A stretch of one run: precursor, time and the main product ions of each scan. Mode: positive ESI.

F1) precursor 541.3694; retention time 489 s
# large (over 25%)
541.377
# small (up to 25%)
107.087	116.079	139.110	199.156	208.213	241.117	256.189	270.246	275.118	298.284	311.256	375.159	483.382	492.384	524.469	538.355	539.399

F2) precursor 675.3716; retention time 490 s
# large (over 25%)
675.370
# small (up to 25%)
109.103	117.090	155.113	175.132	177.112	240.099	283.108	383.273	401.288	417.228	420.238	429.339	555.428	556.421	595.470	596.408	673.455

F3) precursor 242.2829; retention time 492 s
# large (over 25%)
242.283
# small (up to 25%)
166.096

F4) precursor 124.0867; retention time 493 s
# large (over 25%)
124.085
# small (up to 25%)
97.077

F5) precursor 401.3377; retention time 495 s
# large (over 25%)
111.118	123.118	135.116	159.118	170.161	193.161	204.179	214.172	215.173	228.189	245.194	263.200	271.245	275.261	325.179	365.324	383.331	384.340

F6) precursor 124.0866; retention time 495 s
# large (over 25%)
124.087
# small (up to 25%)
123.118	123.965	124.038

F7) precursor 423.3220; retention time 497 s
# large (over 25%)
423.322
# small (up to 25%)
91.050	135.115	141.168	191.097	191.180	193.091	235.124	249.111	255.220	273.262	365.190	367.295	369.309	396.239	407.357	421.227	421.336

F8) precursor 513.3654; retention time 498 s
# large (over 25%)
81.030	115.110	117.090	173.152	175.130	231.192
# small (up to 25%)
101.094	174.156	185.131	214.151	229.218	233.173	257.247	289.232	311.217	369.259	371.239	429.279

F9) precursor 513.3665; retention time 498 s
# large (over 25%)
81.031	115.111	117.090	173.152	231.195	257.244
# small (up to 25%)
101.097	174.158	175.131	232.194	233.169	243.173	255.154	289.240	311.216	369.259	371.238	429.275

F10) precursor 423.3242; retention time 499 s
# large (over 25%)
255.226	421.222	423.319
# small (up to 25%)
109.100	149.056	151.141	155.105	191.184	201.160	203.180	205.196	219.210	229.195	256.238	281.226	363.990	421.283	421.311

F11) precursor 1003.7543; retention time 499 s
# large (over 25%)
115.111	173.153	231.194
# small (up to 25%)
117.090	174.156	175.130	191.164	232.198	233.173	249.206	289.237	291.217	347.278	349.258	365.290	405.320	407.290	1003.752

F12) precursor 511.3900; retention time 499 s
# large (over 25%)
81.031	115.110	117.089	173.152	175.130	231.193
# small (up to 25%)
101.094	174.155	233.172	257.245	289.237	291.214	307.246	347.281	349.259	371.238	429.275	509.377

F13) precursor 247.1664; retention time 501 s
# large (over 25%)
124.087
# small (up to 25%)
189.115

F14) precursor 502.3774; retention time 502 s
# large (over 25%)
115.113	117.090	173.149	175.130	233.174
# small (up to 25%)
115.074	116.117	133.080	174.157	176.134	233.056	234.176	291.218	292.219	367.270	427.338	467.346	483.357

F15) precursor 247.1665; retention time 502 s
# large (over 25%)
124.088	247.169
# small (up to 25%)
125.089	206.143

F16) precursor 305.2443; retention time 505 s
# large (over 25%)
121.103	283.868

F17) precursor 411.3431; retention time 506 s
# large (over 25%)
411.346
# small (up to 25%)
97.067	128.112	161.135	171.008	189.014	198.181	211.165	213.170	219.207	255.205	256.216	259.053	265.244	301.148	347.353	409.209	409.321

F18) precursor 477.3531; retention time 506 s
# large (over 25%)
98.988	149.064	149.136	173.131	181.117	189.099	207.053	238.025	239.147	243.168	262.261	296.250	311.195	353.276	363.338	434.391	475.334	475.414

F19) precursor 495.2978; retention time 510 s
# large (over 25%)
495.299
# small (up to 25%)
99.049	111.113	147.083	195.097	215.143	229.103	237.198	253.105	297.292	311.227	427.323	438.473	439.317	457.371	492.358	492.401	493.352

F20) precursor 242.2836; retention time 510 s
# large (over 25%)
242.285
# small (up to 25%)
109.065	167.146	169.166	177.120	231.892

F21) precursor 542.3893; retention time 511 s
# large (over 25%)
81.030	115.111	117.090	173.153	214.154	231.195
# small (up to 25%)
101.095	116.114	174.156	175.132	185.133	233.174	243.173	272.196	289.234	347.277	371.241	429.278

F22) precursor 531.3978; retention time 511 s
# large (over 25%)
115.111	117.090	173.152	175.132	233.173	291.217
# small (up to 25%)
99.078	101.095	115.073	118.093	173.116	174.156	176.136	191.126	231.192	234.175	349.255	407.296

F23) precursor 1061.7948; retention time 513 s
# large (over 25%)
115.111	173.153	231.194
# small (up to 25%)
115.076	116.120	117.092	174.155	175.133	191.161	247.186	249.204	289.233	307.249	308.250	347.277	348.276	365.291	1061.791

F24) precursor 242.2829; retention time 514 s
# large (over 25%)
242.286
# small (up to 25%)
95.090	96.094	143.109	178.104	200.169

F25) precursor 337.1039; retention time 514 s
# large (over 25%)
321.314	337.107
# small (up to 25%)
111.080	141.124	184.163	207.213	221.112	249.185	275.136	298.284	308.904	335.159	335.197	335.262	335.313

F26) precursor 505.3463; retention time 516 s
# large (over 25%)
505.350
# small (up to 25%)
133.082	197.082	222.159	223.129	254.228	255.225	264.261	323.056	389.263	393.283	469.329	491.431	500.068	502.392	503.278	503.337	503.369

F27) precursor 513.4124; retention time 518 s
# large (over 25%)
513.415
# small (up to 25%)
95.084	113.069	135.118	143.086	175.128	176.105	191.171	206.127	207.991	211.136	311.173	451.383	493.386	494.408	496.440	508.825	511.393

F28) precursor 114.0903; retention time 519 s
# large (over 25%)
114.090
# small (up to 25%)
114.030

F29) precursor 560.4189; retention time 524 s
# large (over 25%)
115.113	117.092	173.156	175.135	233.177
# small (up to 25%)
99.081	101.097	115.076	116.115	118.096	174.158	176.137	231.200	234.183	251.191	291.221	349.264	407.307

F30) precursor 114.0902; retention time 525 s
# large (over 25%)
114.091
# small (up to 25%)
113.097	113.962

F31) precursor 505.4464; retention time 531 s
# large (over 25%)
117.091	183.219	197.227	233.180	255.265	313.303	337.255	503.269	503.361	505.449
# small (up to 25%)
85.103	101.097	156.107	193.143	251.188	314.324	334.287	377.185

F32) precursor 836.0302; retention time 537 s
# large (over 25%)
101.095	173.151	175.131	231.196	232.197	233.176	387.240	807.989	833.581	836.039
# small (up to 25%)
109.099	115.073	117.091	189.128	270.935	349.252	357.188	487.346

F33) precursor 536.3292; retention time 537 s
# large (over 25%)
175.128	233.172	253.045	282.279	309.105	365.169	421.227	477.306	478.287	533.377
# small (up to 25%)
99.044	102.063	177.165	237.146	300.303	311.258	315.298	388.305

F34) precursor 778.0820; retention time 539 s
# large (over 25%)
233.176	409.930	429.951	561.983	693.993	695.011	736.023	776.570	778.080
# small (up to 25%)
175.132	176.138	227.204	248.907	261.173	286.002	465.341	481.004	739.520

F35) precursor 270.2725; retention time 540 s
# large (over 25%)
179.105	193.168	207.148	211.132	213.103	229.217	230.237	251.186

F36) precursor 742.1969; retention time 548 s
# large (over 25%)
233.172	299.060	355.077	415.031	429.091	503.104	504.111
# small (up to 25%)
117.089	149.043	225.039	239.092	240.089	262.249	281.038	282.051	356.067	430.086	506.109

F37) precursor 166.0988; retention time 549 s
# large (over 25%)
125.079	166.096

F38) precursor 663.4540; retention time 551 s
# large (over 25%)
383.142	439.206	495.267	663.458
# small (up to 25%)
101.098	173.154	227.200	234.177	297.285	327.077	384.143	440.208	496.265	551.331	552.333	553.337	607.397	608.403

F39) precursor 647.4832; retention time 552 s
# large (over 25%)
115.111	117.090	173.152	175.132	233.174	291.217
# small (up to 25%)
99.080	101.095	116.112	118.092	174.155	176.137	231.195	234.177	292.224	349.255	407.301	465.346

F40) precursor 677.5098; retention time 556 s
# large (over 25%)
115.110	117.090	173.153	175.133	231.194	233.174
# small (up to 25%)
99.081	101.097	116.116	174.158	176.134	234.180	290.216	291.215	292.222	349.258	407.300	465.339

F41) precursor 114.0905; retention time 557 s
# large (over 25%)
114.091
# small (up to 25%)
114.035

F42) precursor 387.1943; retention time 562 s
# large (over 25%)
211.152	387.198
# small (up to 25%)
124.088	193.159	197.113	251.042	275.215	279.229	297.083	317.196	341.184	385.136	385.254	385.305

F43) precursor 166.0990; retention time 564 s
# large (over 25%)
166.099
# small (up to 25%)
105.068

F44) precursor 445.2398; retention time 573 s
# large (over 25%)
109.106	343.209	443.334	445.240
# small (up to 25%)
85.096	165.129	167.108	169.076	219.095	253.135	261.218	273.136	341.025	361.308	401.243	427.262	429.278	443.291

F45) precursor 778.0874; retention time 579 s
# large (over 25%)
99.081	693.985	736.017	778.083
# small (up to 25%)
99.115	115.113	175.130	199.168	240.965	281.240	307.247	334.671	350.274	357.948	371.234	431.186	561.965	694.985

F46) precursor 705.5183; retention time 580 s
# large (over 25%)
115.111	117.090	173.152	175.132	231.195	233.174
# small (up to 25%)
99.079	101.096	115.075	116.115	159.137	174.155	176.137	234.176	291.215	349.256	407.296	465.336

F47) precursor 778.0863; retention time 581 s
# large (over 25%)
234.181	262.180	281.246	297.933	429.955	693.990	736.025
# small (up to 25%)
160.141	267.233	269.244	317.934	363.237	378.116	443.234	561.965	596.806	736.099	775.563

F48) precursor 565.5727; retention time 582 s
# large (over 25%)
282.277	310.311	565.569
# small (up to 25%)
209.191	264.277	266.949	268.264	281.292	283.286	299.299	311.311	326.228	328.340	339.305	353.262	499.969	547.521	563.378

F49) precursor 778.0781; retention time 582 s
# large (over 25%)
173.152	693.988
# small (up to 25%)
101.097	115.110	133.086	158.122	175.129	219.036	219.152	309.268	317.941	329.191	337.955	561.972	581.966	736.058	737.042	776.565

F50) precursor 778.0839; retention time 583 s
# large (over 25%)
693.996	694.989	778.077
# small (up to 25%)
115.111	157.117	256.234	268.246	389.941	429.954	449.966	463.342	479.997	489.256	545.387	695.992	716.337	718.610	736.037

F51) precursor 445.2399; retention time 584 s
# large (over 25%)
445.242
# small (up to 25%)
142.167	159.124	223.061	341.192	370.235	385.293	407.013	426.382	443.321

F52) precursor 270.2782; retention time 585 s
# large (over 25%)
270.275
# small (up to 25%)
123.086	149.129	195.140	211.131

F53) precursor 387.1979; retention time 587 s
# large (over 25%)
387.193
# small (up to 25%)
191.139	203.064	265.141	293.200	301.168	311.275	321.135	341.189	359.136	384.723

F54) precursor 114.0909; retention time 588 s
# large (over 25%)
114.034	114.092
# small (up to 25%)
114.424

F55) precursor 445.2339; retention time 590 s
# large (over 25%)
100.050	101.092	103.037	216.132	249.132	297.159	306.202	355.157	399.233	427.088	429.094	430.097	443.331	443.355
# small (up to 25%)
266.771

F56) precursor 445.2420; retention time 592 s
# large (over 25%)
445.242
# small (up to 25%)
162.908	169.084	171.096	177.108	263.160	301.025	409.022	429.087	429.171	429.203	443.170	443.228	443.276	443.336

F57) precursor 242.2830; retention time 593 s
# large (over 25%)
242.285
# small (up to 25%)
173.065	185.127	226.110

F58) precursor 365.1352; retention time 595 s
# large (over 25%)
365.139
# small (up to 25%)
149.040	183.063	203.045	205.201	205.876	217.091	245.157	298.886	307.174	363.183	363.229	363.252

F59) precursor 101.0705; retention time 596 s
# large (over 25%)
101.070
# small (up to 25%)
82.937

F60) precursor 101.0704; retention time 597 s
# large (over 25%)
101.070
# small (up to 25%)
100.039	100.071	100.108	100.960

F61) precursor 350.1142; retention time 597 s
# large (over 25%)
268.059	309.089	310.091	311.090
# small (up to 25%)
217.036	231.014	236.056	239.871	241.115	270.065	283.108	285.866	306.867	327.165	328.155	329.167	342.834	347.188

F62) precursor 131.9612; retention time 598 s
# large (over 25%)
121.965
# small (up to 25%)
105.939	113.965	115.965	120.964	122.967

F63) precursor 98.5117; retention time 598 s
# large (over 25%)
87.004	90.010	90.948	97.012
# small (up to 25%)
81.935	83.941	84.948	89.940	92.947

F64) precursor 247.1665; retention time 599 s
# large (over 25%)
124.086	247.168
# small (up to 25%)
125.088	126.145	148.087	151.954	165.112	177.022	203.964	206.143	231.136	241.959

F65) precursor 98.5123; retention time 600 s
# large (over 25%)
87.006	97.010
# small (up to 25%)
77.997	95.068

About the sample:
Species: Homo sapiens
Acquired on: maXis
Study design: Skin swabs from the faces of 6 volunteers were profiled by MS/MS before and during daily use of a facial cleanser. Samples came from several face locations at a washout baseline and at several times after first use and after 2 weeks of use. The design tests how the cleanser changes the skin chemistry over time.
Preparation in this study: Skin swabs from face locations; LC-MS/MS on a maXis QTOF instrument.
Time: day 14, 88 hours after use
Treatment: Colgate facial cleanser
Material: facial skin swab
Dataset: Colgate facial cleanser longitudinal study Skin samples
